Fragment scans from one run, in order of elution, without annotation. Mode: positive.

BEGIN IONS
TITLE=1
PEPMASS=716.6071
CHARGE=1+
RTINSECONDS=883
203.1829 13
269.2597 18
281.0518 11
288.3115 11
290.0493 10
366.3026 62
367.2472 64
378.9622 9
393.4067 13
503.4964 10
546.6882 14
547.4788 22
575.5967 100
652.3620 15
653.5394 86
671.2037 33
671.8226 20
699.2006 52
END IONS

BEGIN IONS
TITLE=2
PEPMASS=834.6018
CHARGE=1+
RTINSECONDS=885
506.4135 9
524.3669 7
550.2368 4
650.5170 7
651.5662 13
774.3206 100
775.5142 56
END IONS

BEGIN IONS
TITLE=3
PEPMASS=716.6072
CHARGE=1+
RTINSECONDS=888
256.2208 8
265.1383 8
272.2274 11
285.2257 9
348.0428 8
376.4093 12
387.3198 6
417.7376 13
429.2242 5
574.4700 16
575.4285 100
630.2319 6
653.5332 37
670.6280 33
671.6941 51
END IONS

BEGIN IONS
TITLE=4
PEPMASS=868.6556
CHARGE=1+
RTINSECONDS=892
612.5455 5
713.4546 6
783.4539 100
786.6364 6
800.4030 47
808.3251 93
808.8781 96
810.6289 39
816.5455 7
818.6885 36
825.6364 5
850.5922 14
END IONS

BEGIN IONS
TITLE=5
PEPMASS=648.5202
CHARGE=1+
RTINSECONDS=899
201.0930 8
203.1442 6
269.1555 21
287.1800 44
327.1606 100
487.3072 47
631.2963 36
END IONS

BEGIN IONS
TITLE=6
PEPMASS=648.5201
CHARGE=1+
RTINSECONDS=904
201.0965 8
203.1165 7
269.1731 23
287.1839 43
327.1762 100
487.2875 49
631.3011 34
END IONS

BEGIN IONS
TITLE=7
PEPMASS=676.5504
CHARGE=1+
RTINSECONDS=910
201.1884 80
287.2778 39
309.3133 47
327.1500 66
328.1604 34
369.6812 17
407.4598 28
430.2339 19
459.0376 20
487.1090 41
487.7757 18
513.3613 29
514.3394 100
515.3649 53
629.3799 29
631.1446 49
658.5458 81
659.3516 19
END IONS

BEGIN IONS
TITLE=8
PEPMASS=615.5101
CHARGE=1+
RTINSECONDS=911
285.0880 29
287.2154 12
303.2299 22
313.3891 24
334.3135 18
335.2338 11
338.4014 15
339.3348 13
342.3446 10
356.1275 10
357.1030 28
358.0934 31
359.1187 100
360.1601 48
361.1422 16
471.3624 22
485.2757 12
597.2861 31
END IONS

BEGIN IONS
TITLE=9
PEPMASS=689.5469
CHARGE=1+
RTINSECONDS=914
337.3127 25
339.4094 20
351.2554 100
353.2454 89
359.2682 45
361.4474 7
368.2016 6
383.2780 12
387.3112 10
407.2863 41
409.3270 56
417.2247 4
435.1076 6
671.9274 15
672.4931 11
END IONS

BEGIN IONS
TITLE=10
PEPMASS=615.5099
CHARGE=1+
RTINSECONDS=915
285.1650 15
287.1359 7
303.2980 8
304.2489 14
311.2971 8
312.1514 15
313.3251 11
333.2232 19
341.3376 44
357.0992 31
357.9693 66
359.1180 100
360.2236 65
361.0901 7
374.0180 10
471.3255 10
597.5571 42
598.3257 9
END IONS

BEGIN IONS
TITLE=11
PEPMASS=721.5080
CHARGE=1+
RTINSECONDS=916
184.0856 60
185.1313 4
423.2415 5
448.1080 10
449.3901 11
463.3884 9
465.3694 5
532.3113 4
536.1053 10
577.6354 12
578.6104 17
579.4882 100
580.3000 19
653.5515 4
663.3411 29
703.7252 14
704.5917 5
END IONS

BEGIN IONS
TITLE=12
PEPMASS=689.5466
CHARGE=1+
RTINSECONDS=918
339.3279 32
351.2442 100
353.1649 65
359.1821 13
407.3346 51
409.1772 68
629.4919 7
END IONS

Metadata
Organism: Mus musculus
Mass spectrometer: LTQ-FT Thermo Scientific
Treatment: fed normal chow diet
Genotype: wild type
Material: hepatocyte lipid droplets
Method: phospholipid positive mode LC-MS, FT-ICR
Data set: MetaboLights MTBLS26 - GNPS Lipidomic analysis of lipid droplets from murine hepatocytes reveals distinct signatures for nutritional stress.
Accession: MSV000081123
